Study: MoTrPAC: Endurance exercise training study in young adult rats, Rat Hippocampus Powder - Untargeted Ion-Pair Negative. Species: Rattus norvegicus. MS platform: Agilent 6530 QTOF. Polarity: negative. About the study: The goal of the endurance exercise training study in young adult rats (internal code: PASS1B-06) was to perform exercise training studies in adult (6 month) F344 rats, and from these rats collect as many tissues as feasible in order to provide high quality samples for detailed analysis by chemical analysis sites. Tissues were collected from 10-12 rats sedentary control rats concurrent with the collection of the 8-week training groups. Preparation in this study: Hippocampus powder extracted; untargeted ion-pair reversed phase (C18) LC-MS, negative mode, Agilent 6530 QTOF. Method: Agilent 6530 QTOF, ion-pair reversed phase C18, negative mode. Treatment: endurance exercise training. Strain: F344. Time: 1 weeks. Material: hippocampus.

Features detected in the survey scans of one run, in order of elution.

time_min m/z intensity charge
7.92 1135.019 9.6e2 1
7.92 527.965 9.4e2 -
7.96 1032.032 2.0e3 -
7.97 1078.022 3.7e3 1
7.97 61.985 2.7e3 -
7.97 1041.031 2.5e3 -
7.97 1010.053 2.2e3 -
7.97 344.987 1.5e3 -
7.97 1163.001 1.3e3 -
7.97 584.020 1.3e3 -
7.97 1036.062 1.0e3 -
7.97 694.045 9.5e2 -
7.99 1049.071 3.6e3 1
7.99 708.019 3.5e3 1
7.99 1071.052 3.1e3 1
7.99 422.924 2.9e3 -
7.99 1019.053 2.9e3 1
7.99 1093.035 2.5e3 1
7.99 434.041 2.4e3 -
7.99 992.037 1.5e3 -
8.01 754.008 3.7e3 -
8.01 517.002 3.6e3 -
8.01 532.011 2.7e3 -
8.01 782.065 2.6e3 1
8.01 348.061 2.5e3 -
8.01 1087.022 2.1e3 -
8.01 1076.566 1.8e3 1
8.01 895.046 1.7e3 -
8.01 268.897 1.4e3 -
8.01 738.998 1.1e3 -
8.01 592.029 9.8e2 -
8.01 450.993 9.1e2 -
8.02 1073.584 2.8e3 -
8.02 797.074 2.6e3 -
8.02 431.988 2.3e3 -
8.02 1087.554 1.6e3 -
8.02 734.029 1.4e3 -
8.02 901.202 1.1e3 -
8.02 1039.965 9.8e2 -
8.02 718.063 9.8e2 -
8.02 933.240 9.8e2 -
8.02 1114.014 9.1e2 -
8.04 1084.072 3.1e3 2
8.04 1091.575 2.8e3 2
8.04 1119.041 2.7e3 -
8.04 1124.013 2.5e3 -
8.04 1080.585 2.4e3 1
8.04 810.983 2.2e3 -
8.04 446.933 2.2e3 -
8.04 1065.575 2.0e3 2
8.04 461.943 2.0e3 -
8.04 459.989 1.9e3 -
8.04 466.002 1.8e3 -
8.04 899.066 1.6e3 2
8.04 902.554 1.6e3 -
8.04 917.019 1.4e3 -
8.04 906.573 1.4e3 -
8.04 906.038 1.2e3 -
8.04 1113.552 1.1e3 -
8.04 921.547 9.7e2 -
8.06 769.018 3.2e3 1
8.06 384.006 2.6e3 -
8.06 910.059 2.4e3 2
8.06 1077.072 2.3e3 -
8.06 1126.039 2.0e3 -
8.06 763.007 2.0e3 -
8.06 913.544 1.7e3 2
8.06 444.983 1.6e3 -
8.06 1099.068 1.6e3 1
8.06 755.012 1.4e3 -
8.06 918.057 1.3e3 -
8.06 775.987 1.3e3 -
8.06 1102.560 1.2e3 -
8.06 981.954 1.2e3 -
8.06 829.997 1.1e3 -
8.06 845.006 9.3e2 -
8.07 1139.022 3.1e3 -
8.07 818.000 1.8e3 -
8.07 921.049 1.8e3 -
8.07 1110.560 1.6e3 -
8.07 866.986 1.4e3 -
8.07 1195.997 1.2e3 -
8.07 1113.065 1.2e3 -
8.11 1126.107 1.6e3 -
8.12 911.027 1.1e3 -
8.14 699.075 1.2e3 -
8.14 1051.946 1.0e3 -
8.14 422.997 9.5e2 -
8.16 721.060 1.0e3 -
8.16 984.995 9.6e2 -
8.16 587.004 9.6e2 -
8.17 59.014 1.1e3 -
8.22 955.971 1.3e3 -
8.22 504.999 1.0e3 -
8.24 554.207 9.2e2 -
8.29 958.320 1.0e3 -
8.34 611.144 1.0e3 -
8.35 130.944 1.7e3 -
8.37 434.071 2.0e3 -
8.37 658.260 1.4e3 -
